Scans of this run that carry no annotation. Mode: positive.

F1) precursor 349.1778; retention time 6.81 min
m/z (Th)	Rel. Int. [%]
73.0447	5
86.0542	5
111.1158	4
160.1159	4
189.0985	4
209.1156	4
220.1450	4
247.1358	4
277.1163	5
279.1875	5
304.2306	5
306.1708	5
309.2040	100
310.2061	19
311.2078	6
339.1539	4
347.2186	4
349.1781	35

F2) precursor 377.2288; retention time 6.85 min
m/z (Th)	Rel. Int. [%]
107.0480	8
133.0641	9
145.1030	8
147.1093	9
194.1278	8
201.0726	8
218.0563	8
220.1082	9
223.1249	8
247.2018	8
269.1500	8
277.2189	10
301.1379	19
309.2029	82
310.2068	19
354.1643	8
375.2228	8
377.2304	100

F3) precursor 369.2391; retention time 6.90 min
m/z (Th)	Rel. Int. [%]
112.0534	9
115.0778	10
147.1214	9
149.1270	8
151.1143	10
164.0431	10
166.0810	9
191.9031	10
219.1155	9
293.2029	9
307.2023	11
324.2138	10
325.2108	10
326.2166	11
327.0798	10
346.2312	9
367.2860	10
369.2390	100

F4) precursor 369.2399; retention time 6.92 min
m/z (Th)	Rel. Int. [%]
157.0999	9
159.1075	9
176.1184	9
181.0948	9
200.1592	11
204.1121	8
205.0833	8
207.1372	9
211.1466	8
239.1109	10
299.2005	9
307.0976	8
309.2043	37
321.2427	8
324.9309	8
367.2153	8
367.3107	8
369.2410	100

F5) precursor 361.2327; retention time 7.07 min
m/z (Th)	Rel. Int. [%]
81.8926	10
117.0698	8
129.0142	11
206.1017	8
231.0280	9
233.1565	9
273.1416	10
291.2875	8
301.1401	9
301.1696	8
315.1967	8
320.9361	9
323.2292	10
328.2292	12
343.2639	12
359.2136	18
359.2642	10
361.2328	100

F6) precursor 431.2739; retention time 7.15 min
m/z (Th)	Rel. Int. [%]
136.9941	9
165.0517	9
172.0823	9
183.1200	9
189.1314	10
201.1065	9
203.1438	9
241.0754	10
254.1495	9
257.1886	9
267.1673	10
271.1848	12
273.0989	10
273.1747	17
285.1799	12
361.2341	100
362.2400	19
431.2746	24

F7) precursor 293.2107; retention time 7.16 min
m/z (Th)	Rel. Int. [%]
105.0702	6
115.0544	6
121.0679	6
131.0819	6
140.1075	7
158.1201	6
160.1321	11
161.1363	9
167.1139	8
167.1448	7
171.0787	6
235.1728	5
249.1847	9
251.1985	13
273.2162	6
276.7057	6
291.1889	9
293.2116	100

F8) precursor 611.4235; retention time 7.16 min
m/z (Th)	Rel. Int. [%]
133.1017	4
151.0118	4
151.1463	4
231.9912	4
241.1621	4
243.1411	4
246.1451	4
267.1569	4
271.0741	4
273.1778	23
277.1794	4
304.1891	4
349.2823	4
361.2346	100
362.2377	30
363.2422	5
363.2979	4
569.3820	6

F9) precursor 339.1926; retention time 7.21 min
m/z (Th)	Rel. Int. [%]
147.0900	6
149.0967	6
155.1107	6
161.1323	5
196.1445	6
233.1260	7
235.1292	39
258.1871	6
263.1598	6
275.2026	6
293.2090	100
294.2173	12
296.1821	6
321.2407	11
337.1451	7
337.1945	5
337.2346	20
339.1964	28

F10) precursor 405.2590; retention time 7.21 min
m/z (Th)	Rel. Int. [%]
161.1374	8
163.1079	8
165.1283	10
171.1176	9
181.8455	8
185.0858	10
195.1264	9
207.1286	9
226.1802	9
275.1351	10
291.1579	8
321.2462	9
325.2154	16
349.1741	9
356.8885	12
362.1300	9
371.2576	10
405.2622	100

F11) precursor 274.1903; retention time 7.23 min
m/z (Th)	Rel. Int. [%]
95.0823	44
105.0695	42
119.0870	45
120.0930	44
133.1113	42
139.1102	44
148.1200	48
149.0977	46
159.1155	70
169.1032	42
175.1592	42
192.1539	50
204.0892	49
233.1493	100
247.2106	44
248.1440	45
257.1903	42
272.3001	54

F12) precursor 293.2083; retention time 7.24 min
m/z (Th)	Rel. Int. [%]
119.0831	2
134.0699	3
135.1205	3
137.1034	2
143.0889	3
145.1077	3
149.0313	3
149.0905	2
160.0956	2
160.1330	16
165.1666	3
172.9945	2
173.1333	3
207.1658	3
263.2077	3
291.1400	3
291.1919	6
293.2079	100

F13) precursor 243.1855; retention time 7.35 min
m/z (Th)	Rel. Int. [%]
93.0697	9
132.0565	10
157.0731	18
159.0548	9
171.0899	15
178.0784	11
185.1156	9
186.1134	42
187.1197	11
189.0744	12
191.1046	11
198.1138	9
201.1033	19
201.1356	23
210.1106	9
213.1392	16
228.1608	46
243.1862	100

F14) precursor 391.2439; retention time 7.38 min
m/z (Th)	Rel. Int. [%]
117.0762	8
125.0973	8
127.1065	6
133.1061	6
169.0980	6
170.0985	7
173.1307	6
187.1112	7
189.1066	9
195.1214	7
197.1520	6
205.0600	7
255.1592	6
291.1515	6
351.2449	9
386.2583	7
389.2603	8
391.2446	100

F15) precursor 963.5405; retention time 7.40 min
m/z (Th)	Rel. Int. [%]
259.1296	14
289.1380	12
295.1293	58
296.1250	11
314.1058	10
331.1890	12
378.1887	15
385.2149	11
395.1911	20
475.2383	12
543.3322	12
563.3030	14
959.5110	11
959.5920	16
960.5123	13
960.5810	11
961.4987	12
963.5411	100

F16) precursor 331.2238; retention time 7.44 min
m/z (Th)	Rel. Int. [%]
109.0652	14
117.0732	22
131.0850	22
133.1015	20
145.0991	26
149.0237	100
150.0272	20
167.0343	51
185.1391	19
199.1105	13
217.1921	17
235.2062	18
241.1962	21
249.1108	20
265.1953	19
283.2060	16
329.2488	45
331.2245	99

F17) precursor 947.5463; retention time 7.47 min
m/z (Th)	Rel. Int. [%]
233.1140	16
245.1141	12
255.1348	11
295.1263	21
329.1710	17
377.1676	11
379.1969	11
395.1808	11
396.1835	11
397.2328	12
411.2114	11
438.2792	10
445.2527	14
495.2408	10
495.3072	14
944.9723	11
945.5432	26
947.5516	100

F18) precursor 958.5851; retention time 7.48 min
m/z (Th)	Rel. Int. [%]
147.0852	33
157.1031	40
205.1171	34
217.1179	49
229.1209	69
295.1313	100
296.1309	45
299.1590	56
312.1688	36
329.1715	49
335.1122	38
349.1891	49
377.1985	40
392.2309	34
397.2350	46
411.2462	34
463.2461	90
958.5868	59

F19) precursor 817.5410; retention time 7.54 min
m/z (Th)	Rel. Int. [%]
95.0843	9
106.0722	9
147.1166	8
189.0872	16
224.0870	8
240.1400	9
245.1508	24
246.1559	12
316.2435	9
327.2032	14
331.1564	9
345.2114	18
783.5533	9
786.5243	8
814.5021	14
815.5051	28
815.6179	10
817.5407	100

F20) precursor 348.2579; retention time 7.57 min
m/z (Th)	Rel. Int. [%]
121.0306	16
135.0790	14
139.0423	18
175.1163	14
177.0889	15
185.1861	19
218.7946	14
219.1039	13
220.0387	19
229.1563	14
249.9660	19
257.0482	17
267.1555	14
301.2145	17
302.2206	15
329.2866	14
341.9636	16
348.2609	100

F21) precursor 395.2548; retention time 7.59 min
m/z (Th)	Rel. Int. [%]
141.0725	8
151.0752	5
199.1131	6
201.1684	6
235.1634	5
253.2427	5
275.1978	6
283.1955	5
293.2304	8
313.1462	6
317.0366	5
317.2018	5
337.1554	6
343.2527	6
378.3239	5
393.2065	20
393.2430	8
395.2554	100

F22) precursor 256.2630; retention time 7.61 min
m/z (Th)	Rel. Int. [%]
109.1046	8
111.0444	5
116.1049	5
133.0855	7
135.1183	7
141.1080	8
154.0892	9
184.2069	8
189.1669	6
190.1646	8
194.1206	7
206.2016	7
209.1328	7
218.1944	5
229.2315	8
237.0258	7
256.2640	100

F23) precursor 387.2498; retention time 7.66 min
m/z (Th)	Rel. Int. [%]
152.1952	11
183.1145	14
217.1158	12
258.1529	19
259.1637	21
260.1719	16
263.1626	12
300.2062	61
300.2479	15
301.2081	16
329.2158	12
332.1914	13
339.2050	12
341.2047	51
342.2164	13
369.2384	35
385.2377	11
387.2526	100

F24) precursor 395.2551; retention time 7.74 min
m/z (Th)	Rel. Int. [%]
111.0843	8
131.0887	7
133.0603	10
143.0843	7
151.1160	8
155.0816	7
165.0824	9
173.0785	8
174.1301	7
201.1319	7
305.1144	8
305.6765	8
315.2285	7
329.1386	7
379.3198	8
393.2025	16
393.2408	17
395.2549	100

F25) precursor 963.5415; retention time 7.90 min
m/z (Th)	Rel. Int. [%]
161.0568	10
219.1038	11
229.1205	11
245.1139	12
329.1673	11
330.1849	10
345.2137	10
357.2009	11
363.1909	21
411.2135	9
445.2354	11
463.2432	9
476.2485	8
477.2708	12
531.3073	11
532.2983	9
961.5257	13
963.5404	100

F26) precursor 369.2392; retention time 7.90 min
m/z (Th)	Rel. Int. [%]
129.0735	3
131.0818	3
161.1299	4
192.1624	3
207.1723	3
221.1353	3
229.1593	3
263.1339	6
270.1533	3
281.1797	3
296.1789	3
307.2164	2
313.1647	3
325.2532	3
337.1651	3
351.1790	3
353.2475	3
369.2405	100

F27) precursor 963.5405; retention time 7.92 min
m/z (Th)	Rel. Int. [%]
107.9704	10
131.0863	9
161.0549	10
177.0849	11
226.0905	9
261.1084	18
288.9227	9
295.1294	10
344.1790	11
359.1701	10
383.2174	10
513.2822	9
514.2927	11
531.3046	10
629.3380	13
732.4122	10
961.5630	9
963.5441	100

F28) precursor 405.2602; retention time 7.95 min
m/z (Th)	Rel. Int. [%]
145.1039	4
159.1150	5
187.0731	4
193.0572	4
197.1436	5
213.1205	4
235.0726	5
251.1692	4
277.1724	4
285.1645	4
307.1841	6
313.2173	6
329.2068	4
345.2432	7
381.1861	4
403.0330	4
403.2168	4
405.2592	100

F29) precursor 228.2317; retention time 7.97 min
m/z (Th)	Rel. Int. [%]
97.1055	10
128.9536	11
135.1136	7
143.9521	8
145.9307	29
176.0788	8
186.9588	7
197.0990	8
210.2222	8
212.0846	7
228.2329	100

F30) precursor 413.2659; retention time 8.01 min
m/z (Th)	Rel. Int. [%]
165.0522	28
205.1153	11
285.1808	32
287.1637	12
289.1769	12
326.2205	42
327.2295	12
343.2291	16
344.2307	11
345.2387	63
346.2418	16
366.2168	14
367.2239	70
368.2310	10
395.2561	16
396.2518	12
411.2521	27
413.2669	100

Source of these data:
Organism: Cyanobacteria
Mass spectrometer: maXis
Preparation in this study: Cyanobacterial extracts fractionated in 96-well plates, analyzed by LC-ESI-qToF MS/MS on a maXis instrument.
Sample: method: LC-ESI-qToF MS/MS, maXis
Dataset: Cyanobacteria
